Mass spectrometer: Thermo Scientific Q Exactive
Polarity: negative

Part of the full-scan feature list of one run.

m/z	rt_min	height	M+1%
114.897	1.06	5.1e4	-
242.961	1.06	4.9e4	-
258.975	1.07	1.4e5	-
166.014	1.07	1.3e5	-
179.038	1.07	8.1e4	-
229.009	1.07	7.1e4	-
344.974	1.07	6.5e4	-
276.978	1.07	6.5e4	-
301.931	1.07	5.2e4	-
239.059	1.07	4.4e4	-
356.915	1.07	4.1e4	34
197.958	1.08	1.6e5	-
199.954	1.08	5.4e4	18
197.020	1.12	4.3e4	-
214.833	1.14	1.4e5	-
302.928	1.15	1.1e5	-
241.001	1.15	9.9e4	-
330.918	1.15	8.1e4	-
379.908	1.15	4.9e4	-
329.152	1.21	1.1e5	-
380.905	1.21	9.1e4	-
114.897	1.22	6.5e4	-
114.975	1.27	5.3e4	-
212.834	1.28	1.3e5	-
275.935	1.29	6.1e4	-
314.905	1.29	4.0e4	-
312.908	1.33	1.0e5	22
114.897	1.33	7.2e4	-
205.867	1.35	1.8e5	-
125.900	1.36	2.6e5	-
203.869	1.39	2.2e5	-
339.927	1.39	4.8e4	-
440.871	1.39	4.8e4	-
215.837	1.40	1.6e5	-
217.835	1.41	6.8e4	-
207.865	1.41	4.3e4	-
248.973	1.44	8.8e4	-
300.870	1.44	7.1e4	-
173.957	1.45	8.8e4	-
114.975	1.48	8.6e4	-
121.004	1.48	5.8e4	-
126.950	1.48	4.5e4	-
144.020	1.49	4.1e4	-
93.009	1.50	5.3e4	-
210.931	1.53	4.1e5	-
250.981	1.53	2.3e5	-
148.906	1.53	1.7e5	-
278.000	1.53	1.6e5	-
232.924	1.53	1.4e5	-
356.171	1.53	1.3e5	-
236.953	1.53	1.1e5	14
119.976	1.53	1.0e5	-
252.978	1.53	8.1e4	-
360.934	1.53	8.1e4	21
105.960	1.53	8.0e4	-
272.883	1.53	7.2e4	-
254.882	1.53	7.1e4	-
288.909	1.53	6.2e4	-
200.119	1.53	5.7e4	-
414.875	1.53	5.3e4	29
237.950	1.53	4.7e4	-
194.905	1.54	3.2e5	-
232.979	1.54	2.2e5	-
286.912	1.54	1.5e5	-
137.986	1.54	9.9e4	-
313.931	1.54	9.9e4	20
118.004	1.54	7.9e4	-
252.884	1.54	7.5e4	-
197.993	1.54	5.6e4	-
221.030	1.54	5.5e4	-
257.015	1.54	5.3e4	-
137.010	1.54	5.1e4	-
310.902	1.54	4.6e4	-
126.860	1.54	4.4e4	-
336.898	1.55	3.7e5	21
276.931	1.55	2.7e5	-
258.921	1.55	2.3e5	-
144.045	1.55	2.3e5	-
80.916	1.55	1.6e5	-
147.946	1.55	1.5e5	-
78.918	1.55	1.4e5	-
209.934	1.55	1.1e5	16
173.957	1.55	1.1e5	17
149.944	1.55	7.0e4	-
95.952	1.55	6.1e4	-
105.046	1.55	6.0e4	-
299.971	1.55	5.5e4	-
155.947	1.55	5.3e4	-
300.968	1.56	2.5e5	-
335.902	1.56	9.8e4	-
222.990	1.56	8.4e4	-
174.954	1.56	7.2e4	-
257.924	1.56	5.6e4	-
178.983	1.56	4.9e4	-
378.945	1.56	4.6e4	-
254.961	1.56	4.2e4	-
340.923	1.56	4.2e4	-
141.017	1.57	3.5e5	-
135.045	1.57	8.0e4	-
122.033	1.58	1.5e5	-
116.071	1.59	2.1e5	6
101.024	1.59	8.8e4	-
114.897	1.59	5.4e4	-
150.001	1.59	4.3e4	-
115.040	1.61	3.1e5	7
111.020	1.61	1.9e5	7
109.040	1.61	6.6e4	-
71.013	1.61	6.4e4	-
169.087	1.61	5.5e4	-
94.030	1.61	5.2e4	-
125.035	1.61	4.7e4	-
114.019	1.61	4.1e4	-
112.040	1.61	4.1e4	-
146.024	1.63	1.4e5	-
135.045	1.63	7.3e4	-
157.087	1.63	6.7e4	-
114.975	1.63	5.6e4	-
118.041	1.63	4.2e4	-
102.056	1.64	1.1e5	-
143.071	1.64	8.6e4	-
74.024	1.65	4.2e4	-
96.960	1.66	1.2e5	-
119.035	1.66	4.7e4	-
156.990	1.67	7.3e4	-
110.036	1.67	5.5e4	-
114.896	1.71	5.3e4	-
113.035	1.79	4.2e4	-
136.040	1.85	5.3e4	-
298.942	1.95	3.8e5	4
489.277	1.96	1.4e5	30
98.949	1.96	1.4e5	-
135.045	1.96	5.9e4	-
100.946	1.96	5.1e4	-
473.282	2.01	8.5e4	33
135.045	2.01	6.2e4	-
98.955	2.01	4.5e4	-
114.975	2.02	4.9e4	-
307.194	2.03	4.1e4	-
265.147	2.04	4.5e5	12
309.174	2.04	5.0e4	-
218.979	2.04	4.9e4	-
439.112	2.04	4.7e4	-
200.986	2.05	4.5e4	-
339.199	2.06	3.1e5	18
250.144	2.06	8.8e4	14
499.149	2.06	5.7e4	24
328.064	2.06	5.3e4	23
547.282	2.07	4.9e4	29
158.987	2.07	4.8e4	-
146.908	2.08	3.7e5	-
297.152	2.08	2.2e5	16
172.991	2.08	7.1e4	-
283.110	2.11	9.7e4	15
653.300	2.11	5.3e4	38
244.945	2.14	4.5e4	-
156.012	2.15	8.3e4	-
188.905	2.17	7.7e4	-
213.963	2.17	4.3e4	-
179.038	2.18	3.0e5	-
243.992	2.20	6.0e4	-
126.859	2.22	4.6e4	-
114.897	2.23	4.6e4	-
239.128	2.25	8.2e4	-
135.045	2.25	6.6e4	-
186.040	2.26	6.0e4	-
248.080	2.29	8.3e4	22
126.953	2.30	1.1e5	-
132.867	2.31	2.6e5	-
136.863	2.31	6.7e4	-
224.803	2.32	5.4e4	-
181.017	2.33	5.3e4	-
167.836	2.34	1.6e5	-
169.833	2.34	1.5e5	-
271.227	2.34	6.2e4	21
137.024	2.35	7.1e4	-
82.954	2.37	1.3e5	-
246.007	2.37	9.9e4	-
93.034	2.37	5.3e4	-
84.951	2.38	5.4e4	-
339.326	2.39	6.5e4	24
327.232	2.39	4.1e4	-
91.022	2.41	7.4e4	-
284.418	2.41	4.9e4	-
297.279	2.42	5.2e4	-
94.951	2.42	5.1e4	-
97.040	2.42	4.5e4	-
167.037	2.43	1.1e5	-
379.251	2.44	2.5e5	18
343.285	2.44	2.5e5	22
224.027	2.44	1.9e5	-
255.360	2.44	1.7e5	-
567.535	2.44	1.2e5	42
279.232	2.45	3.4e5	19
371.076	2.45	6.8e4	-
539.503	2.46	2.7e5	35
134.865	2.46	1.7e5	-
134.866	2.46	1.0e5	-
171.832	2.46	5.8e4	-
123.056	2.46	5.7e4	-
970.221	2.46	4.4e4	-
269.248	2.47	4.5e5	21
91.022	2.47	4.5e5	-
225.025	2.47	2.3e5	-
182.045	2.47	1.7e5	-
135.045	2.47	1.1e5	-
209.129	2.47	8.5e4	-
106.041	2.47	5.9e4	-
138.952	2.47	4.7e4	-
121.004	2.47	4.7e4	-
138.056	2.47	4.4e4	-
221.986	2.47	4.2e4	-
190.050	2.47	4.2e4	-
351.220	2.48	3.6e5	13
511.472	2.48	2.7e5	32
256.366	2.48	1.5e5	-
253.217	2.48	1.1e5	24
134.894	2.48	1.1e5	-
177.996	2.48	7.3e4	-
393.240	2.48	4.9e4	-
146.908	2.49	2.1e5	-
339.927	2.49	6.0e4	-
309.170	2.49	5.1e4	-
823.738	2.49	4.6e4	-
301.238	2.49	4.1e4	-
171.102	2.50	9.7e4	-
271.227	2.50	8.8e4	-
163.040	2.50	4.2e4	-
894.203	2.50	7.9e4	75
820.185	2.50	7.8e4	66
254.030	2.50	6.4e4	-
165.109	2.50	6.2e4	-
968.222	2.50	6.1e4	89
141.067	2.50	5.1e4	-
743.192	2.50	5.0e4	-
235.181	2.50	4.7e4	-
299.201	2.51	4.0e5	26
621.473	2.51	1.7e5	35
773.586	2.51	1.2e5	48
303.232	2.51	9.8e4	25
431.139	2.51	9.6e4	-
501.430	2.51	9.1e4	-
746.167	2.51	8.9e4	-
533.420	2.51	5.3e4	-
277.181	2.51	4.7e4	-
711.447	2.51	4.6e4	-
156.005	2.51	4.4e4	-
822.164	2.51	4.3e4	72
711.288	2.51	4.3e4	-
149.024	2.53	1.1e5	-
201.149	2.53	6.1e4	-
313.238	2.53	4.1e4	-
473.399	2.54	4.1e5	30
599.488	2.54	3.5e5	36
255.101	2.54	2.4e5	-
697.291	2.54	2.1e5	26
221.154	2.54	1.5e5	20
301.217	2.54	1.4e5	19
701.556	2.54	1.2e5	36
698.284	2.54	8.2e4	-
669.530	2.54	6.6e4	39
571.457	2.54	5.8e4	-
297.243	2.54	4.1e5	20
655.551	2.54	3.4e5	-
356.171	2.54	2.5e5	18
236.105	2.54	1.9e5	-
213.186	2.54	1.6e5	-
251.013	2.54	1.6e5	-
585.328	2.54	8.6e4	36
672.148	2.54	6.9e4	-
151.040	2.54	6.2e4	-
671.546	2.54	5.3e4	-
446.083	2.54	5.1e4	-
598.129	2.54	5.1e4	52
156.066	2.54	5.0e4	-
747.167	2.54	4.7e4	68
132.045	2.54	4.4e4	-
432.085	2.55	5.3e4	-
329.152	2.55	5.1e4	-
163.061	2.55	4.5e4	-
233.154	2.56	4.3e5	13
253.123	2.56	7.7e4	-
748.146	2.56	5.2e4	62
95.010	2.56	4.1e4	-
656.554	2.57	1.6e5	22
595.541	2.57	9.0e4	45
207.165	2.57	8.2e4	-
729.587	2.57	6.2e4	59
191.107	2.57	5.5e4	-
221.082	2.57	5.2e4	-
537.147	2.57	4.4e4	-
391.288	2.57	4.3e4	-
443.247	2.58	2.7e5	19
431.086	2.58	2.7e5	-
205.065	2.58	1.3e5	-
164.972	2.58	9.0e4	-
238.941	2.58	8.4e4	-
390.239	2.58	6.9e4	-
433.083	2.58	5.7e4	-
190.948	2.58	5.3e4	-
683.582	2.58	5.3e4	-
222.921	2.58	4.6e4	-
102.038	2.58	4.3e4	-
387.060	2.58	4.1e4	-
269.212	2.60	3.9e5	16
291.196	2.60	1.7e5	-
357.068	2.60	1.4e5	15
674.128	2.60	7.0e4	45
188.951	2.60	6.5e4	-
155.026	2.60	4.9e4	-
121.014	2.60	4.2e4	-
185.154	2.61	1.8e5	-
219.175	2.61	1.3e5	-
537.201	2.61	1.1e5	-
505.175	2.61	8.0e4	-
250.144	2.61	6.3e4	-
120.045	2.61	4.9e4	-
110.024	2.61	4.9e4	-
283.079	2.62	2.4e5	21
74.990	2.62	2.3e5	-
501.415	2.62	1.3e5	-
299.259	2.62	9.7e4	-
220.146	2.62	6.7e4	-
450.092	2.62	5.1e4	-
171.832	2.62	4.7e4	-
161.108	2.62	4.3e4	-
76.970	2.63	3.9e5	-
115.920	2.63	2.9e5	-
401.087	2.63	1.4e5	23
396.348	2.64	2.4e5	29
221.104	2.64	1.4e5	-
242.176	2.64	9.9e4	-
142.050	2.64	9.4e4	-
267.054	2.64	8.3e4	-
526.089	2.64	6.8e4	-
86.024	2.64	6.6e4	-
145.040	2.64	6.4e4	-
301.119	2.64	6.2e4	-
136.991	2.64	6.0e4	-
436.039	2.64	5.9e4	-
676.107	2.64	5.3e4	-
113.024	2.64	5.1e4	-
524.110	2.64	4.9e4	-
373.276	2.64	4.2e4	-
367.212	2.65	4.2e5	24
473.383	2.65	2.9e5	33
225.007	2.65	2.6e5	-
315.057	2.65	2.4e5	-
317.071	2.65	2.1e5	-
521.081	2.65	2.0e5	-
93.001	2.65	1.9e5	-
210.931	2.65	1.9e5	-
150.009	2.65	1.7e5	-
96.977	2.65	1.2e5	-
349.055	2.65	1.1e5	-
507.084	2.65	9.9e4	-
247.170	2.65	9.4e4	-
507.029	2.65	8.4e4	-
613.540	2.65	8.2e4	-
91.957	2.65	7.3e4	-
449.042	2.65	6.9e4	-
467.243	2.65	6.3e4	-
505.050	2.65	5.8e4	-
362.172	2.65	5.3e4	-
372.816	2.65	5.1e4	-
613.111	2.65	4.7e4	-
112.015	2.65	4.6e4	-
242.038	2.65	4.5e4	-
281.106	2.66	4.2e5	-
179.035	2.66	4.1e5	14
387.097	2.66	3.6e5	29
225.062	2.66	3.2e5	-
92.021	2.66	2.1e5	-
498.273	2.66	2.1e5	-
445.084	2.66	1.9e5	-
110.958	2.66	1.8e5	-
357.014	2.66	1.3e5	-
463.094	2.66	1.3e5	-
431.032	2.66	1.1e5	-
196.025	2.66	7.9e4	-
282.106	2.66	7.5e4	-
352.212	2.66	7.2e4	-
227.004	2.66	6.5e4	-
369.050	2.66	6.4e4	-
75.962	2.66	5.9e4	-
118.004	2.66	5.3e4	-
314.897	2.66	5.3e4	-
295.085	2.66	5.0e4	-
581.049	2.66	4.3e4	-
265.074	2.67	3.7e5	-
241.038	2.67	3.4e5	-
539.250	2.67	2.8e5	25
431.336	2.67	1.8e5	-
167.020	2.67	1.4e5	-
252.884	2.67	1.0e5	-
152.035	2.67	8.9e4	-
377.038	2.67	6.4e4	-
127.003	2.67	6.2e4	-
448.327	2.67	6.1e4	-
136.863	2.67	6.1e4	-
267.090	2.68	2.8e5	-
